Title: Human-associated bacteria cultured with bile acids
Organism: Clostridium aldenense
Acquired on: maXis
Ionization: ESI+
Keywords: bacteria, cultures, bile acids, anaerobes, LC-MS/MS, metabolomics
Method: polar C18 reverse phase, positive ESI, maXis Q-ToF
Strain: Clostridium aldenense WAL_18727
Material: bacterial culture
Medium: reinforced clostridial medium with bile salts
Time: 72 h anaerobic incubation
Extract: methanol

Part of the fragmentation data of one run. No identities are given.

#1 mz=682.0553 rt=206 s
intense: 360.194, 263.141 | moderate: 680.346, 653.346, 526.261, 453.253, 361.194, 340.160, 230.111, 229.152, 183.152 | faint: 633.330, 492.263, 397.247, 395.177, 391.228, 260.149, 171.081

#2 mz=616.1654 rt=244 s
intense: 557.164, 540.008 | moderate: 558.015, 511.098, 504.147, 475.984, 455.989, 400.012, 393.962, 360.172, 351.959, 327.087, 312.006, 272.121, 218.096, 207.985, 143.123, 120.079

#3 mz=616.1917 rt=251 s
intense: 557.158, 540.004, 477.978 | moderate: 589.719, 558.176, 558.023, 556.273, 537.964, 494.006, 457.983, 455.988, 441.769, 413.978, 334.122, 331.955, 244.257, 231.158, 202.908

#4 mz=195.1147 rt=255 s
intense: 135.043, 107.049 | moderate: 136.050 | faint: 193.129, 191.022, 170.107, 154.075, 153.097, 149.939, 136.073, 124.111, 98.056, 95.053, 91.053

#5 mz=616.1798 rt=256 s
intense: 616.174 | moderate: 558.163, 558.020, 557.163, 540.001, 413.981, 393.966 | faint: 609.315, 541.767, 477.990, 475.991, 387.225, 248.979, 192.890, 167.082, 138.065, 134.094, 84.083

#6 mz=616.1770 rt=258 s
intense: 616.184, 557.162, 540.004 | moderate: 599.325, 558.178, 542.712, 477.981, 430.241, 416.894, 393.968, 349.029, 331.949, 309.961, 291.940, 287.946, 258.162, 227.155, 212.140

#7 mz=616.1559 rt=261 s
intense: 557.164, 540.006 | moderate: 586.828, 572.151, 560.192, 559.167, 558.167, 558.020, 477.987, 475.996, 466.118, 413.981, 393.974, 268.930, 247.116, 199.109, 197.144, 80.947

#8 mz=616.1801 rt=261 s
intense: 616.177 | moderate: 602.046, 576.523, 558.164, 557.170, 540.002, 518.858, 478.004, 447.155, 442.983, 413.972, 379.866, 360.243, 333.035, 309.949, 282.119, 267.939, 244.037

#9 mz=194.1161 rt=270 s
intense: 135.045, 107.049 | faint: 174.045, 172.951, 171.035, 158.924, 149.109, 148.113, 136.042, 120.077, 108.080, 108.050, 100.075, 98.059, 92.056, 81.033

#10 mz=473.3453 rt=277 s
intense: 473.345 | moderate: 191.039 | faint: 433.258, 428.222, 321.078, 312.876, 302.928, 273.228, 259.069, 244.013, 238.954, 229.105, 206.918, 204.953, 200.962, 187.102, 167.021, 124.076

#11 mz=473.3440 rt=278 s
intense: 473.346 | faint: 401.110, 309.142, 298.853, 257.965, 253.101, 248.977, 239.134, 224.102, 211.092, 205.979, 204.922, 187.055, 164.917, 163.022, 153.042, 144.067, 132.989

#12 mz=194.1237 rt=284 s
intense: 135.043 | moderate: 107.048 | faint: 194.125, 188.929, 162.009, 141.026, 135.155, 108.052, 101.942, 80.055, 79.053, 78.997

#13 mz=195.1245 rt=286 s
intense: 135.045 | moderate: 154.071, 107.049 | faint: 180.000, 169.136, 155.079, 141.134, 136.050, 133.950, 124.109, 109.055, 108.055, 91.053

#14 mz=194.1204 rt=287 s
intense: 135.044 | moderate: 107.049 | faint: 194.120, 182.040, 157.015, 152.080, 136.929, 129.062, 128.953, 103.052, 90.903, 90.019

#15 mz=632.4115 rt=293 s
intense: 355.264 | moderate: 465.253, 447.241, 431.278, 373.274, 356.267 | faint: 483.262, 466.261, 448.245, 437.778, 432.279, 410.261, 374.278, 357.270, 337.254, 273.185, 245.155, 159.116

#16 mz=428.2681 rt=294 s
intense: 355.263 | moderate: 356.266 | faint: 411.223, 393.206, 373.276, 357.273, 337.253, 319.240, 313.216, 247.171, 245.154, 227.179, 227.142, 213.166, 209.133, 147.116, 131.085, 107.086

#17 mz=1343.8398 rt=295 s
intense: 839.563 | moderate: 840.568, 431.278 | faint: 841.569, 449.281, 432.278

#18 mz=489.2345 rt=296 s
intense: 465.254, 431.277 | moderate: 466.252, 453.261, 447.242, 435.250, 433.248, 429.227, 80.947 | faint: 483.272, 471.261, 467.254, 456.238, 454.252, 337.258, 300.183, 209.112, 82.946

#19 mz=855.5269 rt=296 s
intense: 855.527, 465.253 | moderate: 483.256, 466.260, 453.261, 447.246, 431.274 | faint: 767.441, 727.329, 696.413, 639.371, 562.199, 538.230, 471.277, 448.286, 448.232, 361.162, 214.115

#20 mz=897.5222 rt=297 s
intense: 489.236 | moderate: 491.235, 490.237, 453.262 | faint: 862.534, 861.548, 689.329, 494.945, 493.248, 492.245, 491.295, 471.279, 432.283, 431.279, 171.076, 129.110, 104.051, 80.949

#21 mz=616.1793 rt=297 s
intense: 616.178, 557.164 | moderate: 558.017, 540.003, 475.990, 447.241, 291.939, 248.974 | faint: 591.019, 563.623, 558.176, 555.758, 549.188, 456.049, 455.966, 454.279, 285.965, 205.130

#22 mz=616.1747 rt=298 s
intense: 616.177, 557.163 | moderate: 614.181, 540.011 | faint: 585.211, 561.263, 558.014, 498.155, 475.997, 469.235, 431.273, 391.054, 230.925, 212.146, 208.078, 190.990, 98.919, 95.086

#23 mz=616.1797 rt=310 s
intense: 616.175, 557.162 | moderate: 558.164 | faint: 614.181, 558.012, 557.112, 555.174, 540.006, 478.995, 455.985, 413.972, 393.976, 309.950, 290.001, 240.910, 216.138, 128.955, 126.956

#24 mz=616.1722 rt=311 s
intense: 616.179 | moderate: 558.167, 557.168, 540.002 | faint: 614.183, 559.168, 556.890, 528.174, 517.780, 510.279, 499.163, 415.972, 401.014, 370.953, 352.944, 289.940, 285.958, 221.138

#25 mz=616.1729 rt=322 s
intense: 616.180 | moderate: 558.166, 557.166 | faint: 614.179, 572.156, 559.162, 558.011, 556.173, 555.170, 540.004, 527.953, 477.989, 476.007, 415.976, 396.233, 375.045, 350.880, 267.937

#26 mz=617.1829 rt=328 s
intense: 617.180, 557.167, 540.005 | moderate: 558.169, 558.017, 477.990, 475.991, 455.982, 415.969, 413.980, 393.974, 125.990 | faint: 614.180, 493.999, 354.941, 351.961, 331.954, 292.927

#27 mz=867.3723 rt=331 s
intense: 454.168, 453.166 | moderate: 455.165 | faint: 786.636, 648.609, 636.642, 625.293, 563.868, 528.932, 500.917, 488.226, 438.192, 437.193, 414.809, 292.918, 250.952, 195.100, 158.959

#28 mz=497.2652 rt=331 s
intense: 437.195 | moderate: 90.977, 83.061 | faint: 453.149, 438.195, 398.910, 389.938, 380.823, 341.948, 322.899, 295.062, 285.993, 277.077, 267.028, 265.972, 202.919, 178.889, 126.978

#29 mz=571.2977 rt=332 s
intense: 437.192 | moderate: 438.193 | faint: 522.144, 509.247, 504.896, 490.014, 454.753, 448.963, 439.204, 410.973, 369.203, 303.118, 194.935, 175.083, 158.967, 145.056, 136.077, 87.976

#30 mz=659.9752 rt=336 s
intense: 617.181, 616.173 | moderate: 632.186, 618.184, 616.302, 573.156, 557.172, 437.190 | faint: 614.184, 587.187, 542.001, 502.780, 454.765, 331.176, 328.853, 318.964, 271.081, 82.944

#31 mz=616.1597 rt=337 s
intense: 557.160 | moderate: 558.163 | faint: 614.167, 573.605, 573.155, 572.152, 558.026, 556.905, 555.174, 540.006, 528.143, 477.996, 364.867, 351.961, 333.943, 307.894, 287.949, 254.921

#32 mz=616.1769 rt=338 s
intense: 616.177 | moderate: 558.167, 557.162 | faint: 614.184, 572.144, 559.177, 556.176, 555.168, 540.007, 481.781, 475.990, 415.987, 352.944, 280.898, 240.919, 158.965, 128.953, 122.951

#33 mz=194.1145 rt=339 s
intense: 135.044, 107.049 | faint: 190.952, 190.920, 172.978, 162.098, 150.013, 149.045, 149.021, 136.045, 119.075, 112.114, 105.042, 78.035

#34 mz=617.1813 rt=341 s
intense: 617.182, 557.167, 540.005 | moderate: 558.163, 558.016, 477.986, 455.982, 393.969 | faint: 615.179, 614.181, 573.152, 498.152, 475.993, 415.973, 413.978, 331.954, 311.953, 288.978

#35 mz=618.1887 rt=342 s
intense: 616.179, 557.164, 540.007 | moderate: 558.016, 477.989, 475.997, 455.988, 393.969 | faint: 618.186, 615.184, 559.170, 559.019, 558.164, 415.968, 413.973, 353.956, 351.961, 331.959

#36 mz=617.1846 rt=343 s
intense: 617.178, 557.161, 540.005 | moderate: 558.165, 558.013, 477.993, 475.994, 455.990, 413.977, 393.970, 351.960, 291.939 | faint: 614.178, 457.981, 331.957, 311.950, 289.946, 287.952

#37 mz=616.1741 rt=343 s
intense: 616.177, 557.162 | moderate: 558.164 | faint: 614.180, 572.148, 560.167, 559.166, 558.031, 555.166, 544.161, 540.006, 498.148, 475.997, 455.999, 414.957, 182.915, 103.054, 90.984

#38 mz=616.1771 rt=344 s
intense: 616.176 | moderate: 558.167, 557.165 | faint: 614.186, 586.182, 573.153, 558.016, 556.164, 555.178, 540.006, 499.160, 498.148, 477.997, 475.986, 413.976, 393.970, 247.933, 126.055

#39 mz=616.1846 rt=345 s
intense: 616.179, 557.162 | moderate: 558.167 | faint: 614.176, 602.192, 572.146, 559.163, 558.027, 555.161, 540.002, 498.153, 497.155, 477.984, 413.940, 290.943, 289.958, 289.922, 128.951

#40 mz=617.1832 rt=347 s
intense: 617.178, 557.162, 540.004 | moderate: 558.169, 558.021, 477.987, 393.978, 331.957 | faint: 615.191, 614.184, 559.171, 498.150, 475.985, 455.982, 413.978, 353.951, 351.960, 349.960

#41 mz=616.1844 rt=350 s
intense: 557.163 | moderate: 558.170, 540.000 | faint: 614.175, 572.128, 559.173, 558.010, 556.176, 555.166, 543.161, 495.999, 477.982, 455.985, 437.269, 428.017, 308.948, 274.934, 90.976

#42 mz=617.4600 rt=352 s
intense: 557.161, 540.006 | moderate: 617.461, 558.171, 558.016, 477.988, 475.997, 393.974 | faint: 614.180, 559.172, 457.988, 455.986, 415.977, 413.980, 373.963, 331.956, 291.937, 287.945

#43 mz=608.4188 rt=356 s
intense: 357.279 | moderate: 449.259, 358.281 | faint: 599.403, 590.402, 468.271, 467.268, 450.265, 432.248, 431.247, 403.271, 359.285, 339.270, 301.215, 247.172, 243.215, 195.138, 189.163

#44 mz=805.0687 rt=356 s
intense: 415.282 | moderate: 433.293, 416.286 | faint: 434.296, 417.289, 357.280

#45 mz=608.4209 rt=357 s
intense: 357.279 | moderate: 449.258, 431.248, 358.284 | faint: 468.275, 467.271, 450.274, 432.253, 421.279, 412.272, 394.269, 359.283, 339.271, 275.200, 261.188, 215.179, 161.135, 149.130

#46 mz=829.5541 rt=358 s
intense: 437.265 | moderate: 438.266, 437.195 | faint: 829.552, 825.548, 755.540, 635.896, 455.268, 449.256, 438.201, 435.240, 432.252, 417.298, 416.296, 415.284, 356.268

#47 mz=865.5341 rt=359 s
intense: 473.242 | moderate: 475.238, 474.243 | faint: 824.547, 673.354, 590.128, 508.782, 476.240, 471.819, 455.280, 438.266, 437.258, 436.248, 415.298, 86.097, 82.944, 80.946

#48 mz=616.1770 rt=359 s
intense: 616.173, 557.161 | faint: 614.159, 559.164, 558.169, 556.162, 555.169, 544.167, 543.151, 540.001, 498.149, 455.988, 449.260, 433.289, 393.975, 357.278, 248.980, 81.003

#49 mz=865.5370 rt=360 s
intense: 473.241 | moderate: 475.238, 474.235, 437.267 | faint: 547.239, 483.261, 477.244, 476.993, 476.244, 472.237, 455.259, 445.208, 439.277, 438.274, 421.290, 381.966, 213.092, 80.949

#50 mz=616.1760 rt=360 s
intense: 616.176, 557.160 | moderate: 558.163 | faint: 614.172, 559.187, 556.161, 555.174, 540.007, 499.172, 498.154, 437.264, 415.980, 415.277, 413.982, 412.200, 393.970, 357.271, 290.924

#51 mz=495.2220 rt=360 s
intense: 437.264 | moderate: 438.284 | faint: 485.283, 455.309, 453.256, 449.243, 443.160, 439.266, 431.247, 397.224, 376.213, 358.262, 284.085, 258.863, 193.148, 171.032, 150.139, 80.946

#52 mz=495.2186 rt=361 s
intense: 437.262 | moderate: 438.265, 431.232 | faint: 453.255, 437.075, 435.190, 415.206, 363.131, 360.325, 328.875, 325.194, 324.946, 292.871, 290.872, 251.129, 246.879, 226.954, 147.117

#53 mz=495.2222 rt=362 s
intense: 437.262 | moderate: 439.263, 438.274, 128.954 | faint: 492.280, 455.271, 437.195, 435.243, 432.276, 398.014, 394.155, 360.855, 317.134, 306.148, 232.910, 231.041, 201.122, 184.074

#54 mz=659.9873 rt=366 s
intense: 617.180, 616.174 | moderate: 618.187, 558.163, 557.162 | faint: 616.122, 559.139, 543.130, 522.156, 498.430, 480.090, 435.122, 358.847, 327.094, 322.937, 180.963, 170.137, 80.949

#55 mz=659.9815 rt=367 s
intense: 617.183, 616.177 | moderate: 557.179, 499.147 | faint: 656.202, 632.164, 618.185, 558.156, 548.823, 438.825, 308.922, 286.862, 285.150, 252.892, 209.022, 200.955, 179.978, 137.058

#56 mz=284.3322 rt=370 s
intense: 284.333 | moderate: 80.948 | faint: 254.107, 223.145, 219.076, 207.889, 193.905, 192.955, 187.078, 140.068

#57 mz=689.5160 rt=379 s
intense: 689.518 | faint: 645.130, 631.194, 531.147, 380.842, 362.933, 361.140, 355.275, 352.892, 321.143, 299.092, 284.933, 240.970, 238.928, 226.946, 178.901, 140.969, 128.951

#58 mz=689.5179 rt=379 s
intense: 689.521 | faint: 628.129, 618.152, 616.163, 578.145, 461.163, 420.081, 408.190, 354.818, 302.896, 282.887, 280.831, 226.953, 216.922, 162.999, 149.046, 128.954, 90.976

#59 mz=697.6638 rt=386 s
intense: 360.322 | moderate: 632.169, 361.321, 226.951, 128.954 | faint: 616.169, 568.867, 532.109, 429.097, 394.259, 362.927, 360.702, 360.407, 313.048, 301.137, 300.897, 253.071, 184.070

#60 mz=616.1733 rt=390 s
intense: 616.177, 557.165 | moderate: 558.167 | faint: 614.184, 560.173, 559.170, 558.014, 557.099, 557.057, 556.173, 555.164, 540.012, 499.149
